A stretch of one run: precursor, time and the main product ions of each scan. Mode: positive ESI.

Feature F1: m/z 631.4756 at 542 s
(81.070 : 3)
(83.085 : 3)
(109.100 : 2)
(122.106 : 4)
(159.122 : 5)
(165.110 : 3)
(194.107 : 3)
(219.170 : 6)
(220.129 : 6)
(222.139 : 6)
(236.125 : 8)
(236.164 : 3)
(248.165 : 9)
(270.274 : 68)
(278.165 : 5)
(282.277 : 4)
(318.235 : 6)
(334.234 : 18)
(350.278 : 6)
(350.298 : 4)
(350.315 : 6)
(379.249 : 19)
(560.467 : 3)
(578.414 : 8)
(613.493 : 24)
(631.472 : 100)

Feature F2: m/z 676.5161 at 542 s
(81.070 : 7)
(95.049 : 7)
(95.084 : 5)
(109.100 : 5)
(131.082 : 8)
(159.119 : 9)
(209.142 : 7)
(359.341 : 9)
(395.179 : 100)
(395.339 : 20)
(616.395 : 6)

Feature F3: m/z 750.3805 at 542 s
(80.050 : 81)
(105.068 : 43)
(111.047 : 9)
(119.049 : 3)
(135.119 : 7)
(164.094 : 4)
(187.041 : 8)
(203.103 : 16)
(245.112 : 9)
(269.186 : 9)
(271.135 : 33)
(282.287 : 10)
(285.173 : 10)
(339.284 : 5)
(381.189 : 6)
(395.200 : 17)
(411.207 : 6)
(431.223 : 100)
(511.248 : 58)
(549.249 : 7)
(549.268 : 20)
(551.281 : 13)
(578.523 : 20)
(643.561 : 29)
(671.326 : 26)
(671.370 : 51)
(697.474 : 11)
(697.550 : 67)

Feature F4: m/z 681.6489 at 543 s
(100.110 : 9)
(308.296 : 5)
(364.353 : 16)
(374.314 : 23)
(381.378 : 67)
(411.326 : 4)
(412.317 : 9)
(627.600 : 4)
(636.472 : 5)
(645.573 : 12)
(645.608 : 57)
(645.634 : 100)
(663.638 : 49)
(664.460 : 11)
(681.640 : 100)

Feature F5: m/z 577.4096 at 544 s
(81.071 : 4)
(97.104 : 3)
(121.103 : 3)
(149.132 : 3)
(247.247 : 4)
(265.254 : 11)
(270.279 : 41)
(273.255 : 6)
(282.280 : 50)
(291.270 : 10)
(296.296 : 25)
(308.298 : 7)
(397.348 : 100)
(415.362 : 5)
(559.408 : 7)
(577.415 : 21)

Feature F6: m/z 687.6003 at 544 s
(93.075 : 4)
(105.067 : 7)
(187.150 : 3)
(370.292 : 7)
(370.311 : 13)
(384.330 : 31)
(387.328 : 11)
(388.332 : 4)
(397.351 : 7)
(401.348 : 18)
(431.226 : 7)
(616.513 : 4)
(651.579 : 100)
(669.583 : 6)
(669.608 : 29)
(669.653 : 4)
(670.645 : 6)
(671.337 : 10)

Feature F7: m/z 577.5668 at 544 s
(69.073 : 3)
(81.069 : 3)
(83.088 : 3)
(95.085 : 5)
(97.102 : 3)
(107.087 : 3)
(111.116 : 3)
(114.090 : 6)
(121.101 : 4)
(123.117 : 3)
(135.119 : 4)
(149.133 : 3)
(163.148 : 3)
(177.167 : 4)
(247.242 : 7)
(265.253 : 7)
(270.279 : 27)
(279.272 : 10)
(282.279 : 66)
(291.272 : 7)
(296.296 : 31)
(308.295 : 6)
(397.344 : 100)
(398.366 : 6)

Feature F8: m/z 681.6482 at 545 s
(100.114 : 4)
(364.360 : 11)
(381.387 : 23)
(645.624 : 100)
(663.578 : 6)
(663.627 : 11)
(663.661 : 8)
(664.482 : 3)
(681.643 : 42)

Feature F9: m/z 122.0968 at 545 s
(41.043 : 6)
(51.026 : 7)
(53.041 : 9)
(55.057 : 2)
(65.041 : 4)
(66.048 : 3)
(67.057 : 2)
(77.039 : 34)
(78.034 : 3)
(79.054 : 40)
(80.051 : 5)
(81.069 : 7)
(91.054 : 2)
(92.050 : 5)
(93.058 : 2)
(94.065 : 1)
(103.052 : 2)
(105.069 : 2)
(106.065 : 33)
(107.072 : 18)
(120.079 : 14)
(122.095 : 100)

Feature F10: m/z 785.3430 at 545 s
(153.094 : 6)
(153.135 : 6)
(167.110 : 17)
(181.121 : 9)
(193.127 : 9)
(202.968 : 5)
(205.123 : 5)
(229.140 : 10)
(237.141 : 5)
(247.168 : 5)
(291.012 : 8)
(291.023 : 12)
(291.239 : 6)
(305.213 : 8)
(335.216 : 18)
(337.244 : 9)
(375.285 : 9)
(445.098 : 7)
(445.130 : 27)
(497.320 : 18)
(557.197 : 84)
(557.212 : 61)
(749.585 : 9)
(750.575 : 9)
(767.321 : 63)
(767.342 : 31)
(767.364 : 9)
(785.340 : 100)

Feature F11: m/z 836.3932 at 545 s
(153.092 : 2)
(167.105 : 2)
(193.122 : 4)
(195.136 : 2)
(204.965 : 3)
(287.204 : 3)
(293.016 : 6)
(305.216 : 3)
(335.218 : 3)
(447.119 : 9)
(497.321 : 2)
(557.210 : 3)
(558.220 : 3)
(559.203 : 50)
(585.211 : 2)
(769.335 : 29)
(787.341 : 62)
(836.392 : 100)

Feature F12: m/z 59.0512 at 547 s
(41.041 : 6)
(42.013 : 19)
(43.021 : 100)
(44.026 : 8)
(53.006 : 7)

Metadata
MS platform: TripleTOF 5600
Run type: pooled QC
Method: positive mode, TripleTOF 5600
Dataset: Nitrogen deposition soil samples
